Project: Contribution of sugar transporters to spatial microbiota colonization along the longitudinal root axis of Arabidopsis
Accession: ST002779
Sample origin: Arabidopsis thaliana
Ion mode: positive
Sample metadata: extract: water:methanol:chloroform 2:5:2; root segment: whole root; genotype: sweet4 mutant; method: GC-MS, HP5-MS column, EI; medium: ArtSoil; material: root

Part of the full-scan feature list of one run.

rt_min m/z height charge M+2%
10.45 142.0 4.2e3 - -
10.46 258.0 2.3e3 - -
10.49 320.1 6.4e3 1 14
10.49 248.1 3.7e3 1 14
10.49 156.0 2.7e3 - -
10.49 209.0 1.6e3 - -
10.49 157.0 3.9e3 - -
10.49 247.1 3.2e3 - -
10.49 259.0 1.5e3 - -
10.51 129.0 2.4e3 - -
10.51 229.1 6.5e3 1 -
10.51 132.0 3.4e3 - -
10.51 146.1 2.1e3 - -
10.54 218.1 1.9e3 - -
10.54 142.0 3.6e3 - -
10.56 116.0 1.7e3 - -
10.57 115.0 2.6e3 - -
10.57 337.1 3.5e3 1 11
10.57 171.0 1.9e3 - -
10.57 82.0 1.7e3 - -
10.57 195.0 1.5e3 - -
10.57 224.1 8.6e3 1 8
10.57 283.1 5.7e3 1 12
10.57 70.0 2.7e3 - -
10.57 352.1 2.7e3 1 -
10.57 282.0 1.5e3 - -
10.58 157.1 5.0e3 1 -
10.58 88.0 1.7e3 - -
10.58 111.0 2.4e3 - -
10.58 129.1 6.7e3 - -
10.58 83.0 2.4e3 - -
10.60 252.1 3.9e3 - -
10.60 98.0 1.5e3 - -
10.60 209.0 2.6e3 1 -
10.60 128.0 1.7e3 - -
10.62 146.1 2.8e3 - -
10.64 350.1 8.6e3 1 19
10.64 262.0 1.8e3 - -
10.64 221.0 2.0e3 - -
10.66 142.0 2.4e3 - -
10.66 144.0 2.1e3 - -
10.70 141.0 1.5e3 - -
10.72 72.1 1.3e4 - -
10.72 255.1 6.8e3 1 20
10.72 71.1 1.3e4 - -
10.72 70.0 2.2e3 - -
10.77 229.1 2.2e3 - -
10.78 139.1 3.1e3 - -
10.79 211.0 6.6e3 1 13
10.79 136.0 1.5e3 - -
10.79 179.0 4.1e3 - -
10.79 253.0 2.6e3 - -
10.82 142.0 5.5e3 - -
10.82 206.0 5.0e3 - -
10.82 352.1 1.8e3 1 -
10.82 283.1 2.7e3 1 15
10.82 337.1 2.0e3 1 19
10.83 100.0 3.0e3 - -
10.83 243.0 1.6e3 1 -
10.89 383.0 1.5e3 - -
10.89 401.0 1.5e3 - -
10.89 327.0 1.1e4 1 25
10.89 415.1 9.8e3 1 28
10.89 341.0 6.6e3 1 28
10.89 503.2 6.5e3 1 -
10.89 399.0 3.6e3 - -
10.89 505.1 2.4e3 1 18
10.89 324.9 1.9e3 1 -
10.89 400.0 1.7e3 - -
10.90 271.0 6.8e3 1 11
10.90 200.0 2.4e3 - -
10.91 98.0 4.4e3 - -
10.91 85.1 3.2e3 - -
10.91 150.0 2.7e3 - -
10.91 70.0 2.4e3 - -
10.92 132.0 2.5e3 - -
10.92 163.0 2.1e3 1 -
10.92 71.1 4.0e3 - -
10.92 135.0 2.9e3 - -
10.92 119.0 2.8e3 - -
10.92 99.0 2.2e3 - -
10.92 101.0 1.3e4 - -
10.92 307.1 1.2e4 1 14
10.92 117.0 1.1e4 - -
10.92 217.1 1.1e4 1 17
10.92 171.0 9.4e3 1 18
10.92 263.1 8.7e3 1 -
10.92 143.0 6.4e3 1 23
10.92 72.1 6.3e3 - -
10.92 319.1 6.0e3 1 15
10.92 221.1 5.4e3 - -
10.92 116.0 2.6e3 - -
10.92 115.0 2.5e3 - -
10.92 222.0 2.0e3 - -
10.92 117.9 1.9e3 - -
10.92 151.0 1.9e3 - -
10.92 204.0 1.7e3 - -
10.92 155.0 1.5e3 - -
10.93 265.1 1.1e4 1 18
10.93 306.1 6.2e3 - -
